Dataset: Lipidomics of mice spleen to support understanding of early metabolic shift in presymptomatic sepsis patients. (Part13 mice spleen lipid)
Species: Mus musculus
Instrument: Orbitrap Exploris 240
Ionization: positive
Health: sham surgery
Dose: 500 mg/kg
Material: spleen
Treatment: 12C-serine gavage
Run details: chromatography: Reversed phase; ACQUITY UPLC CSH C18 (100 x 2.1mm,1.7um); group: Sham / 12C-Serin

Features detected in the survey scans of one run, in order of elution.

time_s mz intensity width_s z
15 488.301 7.0e5 3 -
15 415.212 5.9e5 3 -
15 460.270 5.4e5 3 -
17 379.014 2.1e5 4 -
33 241.215 2.1e6 3 2
33 441.332 1.4e6 2 -
33 265.196 1.1e6 3 -
33 235.185 9.8e5 3 -
33 406.785 8.8e5 3 -
33 469.363 8.6e5 3 1
33 467.300 7.7e5 3 -
33 511.327 7.0e5 3 -
33 489.314 6.4e5 3 -
33 577.366 4.9e5 2 -
33 533.340 4.6e5 3 -
33 258.170 2.5e5 3 -
34 652.411 2.2e6 3 1
34 256.850 1.4e6 3 -
34 246.206 1.4e6 3 -
34 696.437 1.2e6 3 -
34 629.401 1.2e6 3 -
34 293.191 7.1e5 3 -
34 445.288 6.2e5 3 -
34 423.274 6.1e5 2 -
34 401.262 5.9e5 3 -
34 290.126 5.6e5 3 -
34 379.248 4.3e5 4 -
34 274.187 3.7e5 3 -
34 349.183 1.5e6 3 -
34 456.793 8.7e5 3 -
34 740.464 6.2e5 3 -
35 360.238 1.5e6 3 -
35 217.106 1.4e6 8 -
35 474.290 6.1e5 3 -
35 286.201 5.1e5 2 -
37 227.450 1.7e6 4 -
38 224.084 1.2e6 4 -
39 429.221 1.6e6 3 -
39 384.296 1.2e6 5 -
39 447.231 1.1e6 4 -
39 236.025 9.9e5 4 -
39 292.263 2.4e6 5 -
39 446.305 9.6e5 3 -
40 667.950 1.7e6 6 2
41 445.636 1.7e6 6 -
41 367.269 1.5e6 5 -
41 483.981 1.3e6 5 -
41 399.070 1.1e6 3 -
41 540.359 7.5e5 3 -
41 526.863 6.7e5 2 -
41 330.191 5.0e5 3 -
41 724.966 2.0e6 5 2
41 224.128 7.7e5 5 -
42 439.101 2.4e6 4 -
42 377.191 5.5e5 3 -
43 498.804 2.3e6 9 2
43 996.600 1.6e6 8 -
43 441.099 8.7e5 4 -
43 268.999 2.3e6 5 -
43 308.028 1.7e6 4 -
44 297.106 1.5e6 4 -
44 547.279 1.2e6 4 -
44 476.266 1.1e6 4 -
44 486.266 9.8e5 5 -
44 484.316 7.2e5 6 -
45 473.265 2.3e6 5 -
45 627.385 2.0e6 5 -
45 851.398 2.0e6 3 -
45 297.133 1.9e6 4 -
45 559.320 1.1e6 5 -
45 227.451 1.0e6 4 -
45 367.247 7.0e5 4 -
45 325.027 1.9e6 3 -
45 263.082 1.5e6 3 -
45 514.297 1.5e6 6 1
45 416.234 1.4e6 5 -
45 910.492 1.2e6 3 -
45 441.208 1.1e6 5 -
45 500.302 9.8e5 3 -
45 483.249 7.2e5 5 -
46 289.191 2.4e6 4 -
46 664.323 1.7e6 2 -
46 472.290 1.3e6 3 -
46 341.089 1.1e6 3 -
46 279.123 8.6e5 4 -
46 309.242 6.6e5 5 -
47 540.363 1.2e6 6 -
47 640.895 1.1e6 10 -
47 483.647 1.1e6 5 3
47 602.333 1.1e6 3 -
47 367.104 8.8e5 4 -
47 997.603 7.1e5 10 1
47 513.301 4.0e5 3 -
47 228.269 1.7e6 4 -
47 530.311 8.8e5 5 1
47 457.223 6.3e5 3 -
47 725.970 4.8e5 5 -
47 269.175 4.4e5 3 -
48 214.918 3.3e5 71 -
48 359.022 3.1e5 3 -
